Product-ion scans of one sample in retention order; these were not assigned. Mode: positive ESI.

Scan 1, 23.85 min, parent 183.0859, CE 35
strong (>30%): 146.9397 164.9469
medium (5-30%): 128.9960 141.9064 166.0156

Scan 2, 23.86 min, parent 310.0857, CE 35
strong (>30%): 180.9769
medium (5-30%): 130.0329 164.0286 235.0092 278.0229 292.0204 301.1100
weak (<5%): 130.9972 244.8866 292.9861

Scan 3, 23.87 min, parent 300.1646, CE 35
strong (>30%): 202.0898 282.1011 282.8773 285.9709
medium (5-30%): 121.0519 138.1002 210.1623 238.0734 254.2867 255.0316 258.9136 284.0639 298.0727
weak (<5%): 192.9858

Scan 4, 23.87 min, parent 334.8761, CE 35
strong (>30%): 136.9308
medium (5-30%): 137.9313 172.0658 172.9899 272.9422 297.7568 299.3561 315.3494 316.1933 317.0879
weak (<5%): 296.7968

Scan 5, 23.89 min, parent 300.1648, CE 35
strong (>30%): 202.1607 282.1605 283.0882 286.0598
medium (5-30%): 120.0351 138.0447 192.9736 199.0657 238.1828 240.1135 254.1797 255.0062 255.9976 284.1396 290.8093 291.7917
weak (<5%): 136.0027 259.2619

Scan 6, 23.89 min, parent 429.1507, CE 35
strong (>30%): 267.0763
medium (5-30%): 150.0968

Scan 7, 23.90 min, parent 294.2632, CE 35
strong (>30%): 249.0218 276.1763
medium (5-30%): 248.2969
weak (<5%): 277.1728

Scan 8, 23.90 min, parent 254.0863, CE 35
strong (>30%): 210.0351 218.2158 219.0601 236.1010 236.9154
medium (5-30%): 176.0732 206.0396 208.2346 226.0635
weak (<5%): 146.0979

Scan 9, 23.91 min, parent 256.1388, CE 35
strong (>30%): 130.0672 238.0938 238.9329
medium (5-30%): 124.0224 155.1272 155.8908 191.8990 195.9726 210.1673 212.0139 220.1644 228.1211 247.1541

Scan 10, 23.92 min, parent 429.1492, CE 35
strong (>30%): 267.1150
medium (5-30%): 149.9497
weak (<5%): 411.1906

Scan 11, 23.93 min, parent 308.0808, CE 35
strong (>30%): 129.9619 179.0511 289.9632
medium (5-30%): 161.9302 164.1215 233.0469 245.0674 262.0593 263.0822 290.9613 300.1965
weak (<5%): 131.0678

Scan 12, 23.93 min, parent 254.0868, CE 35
strong (>30%): 210.1102 218.1647 218.9625 236.1268 236.9754
medium (5-30%): 146.1251 206.0817 208.1600 226.2037

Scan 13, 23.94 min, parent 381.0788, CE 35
strong (>30%): 233.2879 251.1152 252.1460 336.9165 363.0312
medium (5-30%): 164.9049 206.9558 217.1962 219.1030 234.2170 235.1398 249.0354 262.8851 283.0487 292.2801 335.0034 345.0652 371.6873

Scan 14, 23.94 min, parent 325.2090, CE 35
strong (>30%): 268.1571 269.1676
weak (<5%): 307.0256

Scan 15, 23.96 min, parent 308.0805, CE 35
strong (>30%): 129.9778 178.9814
medium (5-30%): 161.9383 164.0390 233.1643 243.0413 261.9750 271.1547 290.3096 300.2411
weak (<5%): 176.1081 262.9744 272.1448

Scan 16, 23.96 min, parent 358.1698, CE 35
strong (>30%): 178.0461 196.0067 340.4074
medium (5-30%): 110.0294 148.0156 272.2546 294.7495 314.1298
weak (<5%): 160.2105

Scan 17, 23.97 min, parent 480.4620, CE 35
strong (>30%): 282.2122 300.2776 318.2070
medium (5-30%): 180.0758 182.0762 205.1414 218.1082 317.2794 347.9660 354.6550 362.2508 407.8558 421.2577 435.2145 436.1349 443.8177 461.4376 462.1164

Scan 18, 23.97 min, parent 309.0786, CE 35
strong (>30%): 129.9330 290.9268 300.3394
medium (5-30%): 126.9107 130.9149 147.0758 164.0708 170.0861 179.0927 187.9906 243.9675 263.0090 270.9624 278.1448
weak (<5%): 180.1124

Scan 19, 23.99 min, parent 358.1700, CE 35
strong (>30%): 178.0407 196.1077
medium (5-30%): 147.9952 160.1361 272.1794 294.9191 314.1858 340.0236 340.7928
weak (<5%): 109.9672 179.9332 229.2077 297.9832

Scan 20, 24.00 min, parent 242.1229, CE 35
strong (>30%): 196.0643 223.9787
medium (5-30%): 178.0669 179.9386 182.1370 183.0635 196.9219 201.0681 214.1423 225.0657
weak (<5%): 84.0128 144.0911 207.0910

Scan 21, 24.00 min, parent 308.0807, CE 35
strong (>30%): 129.9799 290.9413
medium (5-30%): 126.9436 130.9866 164.0897 165.0974 170.1080 178.9612 180.0244 188.0322 263.0499 272.1940 299.9551 301.2246
weak (<5%): 233.0941 234.1683 245.1393

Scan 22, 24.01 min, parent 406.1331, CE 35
strong (>30%): 181.1265 226.9368 387.7008 388.3666
medium (5-30%): 140.0044 179.9106 188.1335 244.0865 245.0920 277.3372 318.2332 334.3098 343.2084 361.1992 365.2837 370.4045 389.2105
weak (<5%): 331.1960

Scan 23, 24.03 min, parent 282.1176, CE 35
strong (>30%): 199.9412 236.0428 264.3161 265.1721 266.0914
medium (5-30%): 149.9747 169.1609 173.8409 187.0615 191.9923 200.9493 218.0064 224.1305 245.0408 246.0671 246.9589 267.1115 268.2899

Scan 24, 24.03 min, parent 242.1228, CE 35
strong (>30%): 195.9942 223.9561
medium (5-30%): 128.0391 128.9138 144.1256 178.0868 179.9580 183.0792 197.1197 200.8557 214.0360 225.0604
weak (<5%): 83.9527 233.0672

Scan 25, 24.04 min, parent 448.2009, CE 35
strong (>30%): 182.2332 333.3065 402.9397 429.9228 430.9370
medium (5-30%): 132.0031 148.0334 153.0155 286.2580 301.1161 305.2470 312.7383 314.3106 316.1725 329.0715 355.4281 406.9935 412.6924

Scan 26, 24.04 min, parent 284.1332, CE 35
strong (>30%): 248.9903 266.1121
medium (5-30%): 95.0129 104.9902 121.0163 122.0012 135.0116 152.0872 179.9678 230.9053 238.0698 239.1014 242.0502 243.1495 247.2327 248.0926 267.0992 270.1154

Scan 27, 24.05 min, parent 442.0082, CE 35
strong (>30%): 132.0290 244.1722 269.1747 311.2697 350.1012 363.8934 369.9813 382.2506 396.1413 398.3605 423.4894
medium (5-30%): 131.0809 147.8333 250.0143 332.1024 357.1288 412.2208 413.2783

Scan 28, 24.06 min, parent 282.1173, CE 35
strong (>30%): 199.9001 236.1864 264.2626 266.1409
medium (5-30%): 86.0901 118.9816 127.1032 150.1763 151.1395 173.8695 222.9390 233.8178 244.0119 245.1951 246.2325 246.9117 265.2322 267.1003

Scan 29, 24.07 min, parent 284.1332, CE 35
strong (>30%): 135.1265 152.1582 230.9279 238.0594 242.2242 247.1695 249.1174 266.1709 267.0885 270.0688
medium (5-30%): 104.9728 109.0127 132.9657 148.9872 167.1234 179.9798 203.9281 239.0005

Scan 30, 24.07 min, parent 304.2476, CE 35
strong (>30%): 286.1422 287.0966
medium (5-30%): 142.0962 199.0470 257.9918 258.9209 263.0751
weak (<5%): 202.8743

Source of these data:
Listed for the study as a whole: Petroselinum crispum, blank sample
MS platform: LTQ-FT (Thermo Fisher Scientific)
Sample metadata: cultivar: Paramount; tissue: shoot; organism: Petroselinum crispum; treatment: greenhouse grown, 34S labeled
Title: LC-MS analysis of parsley
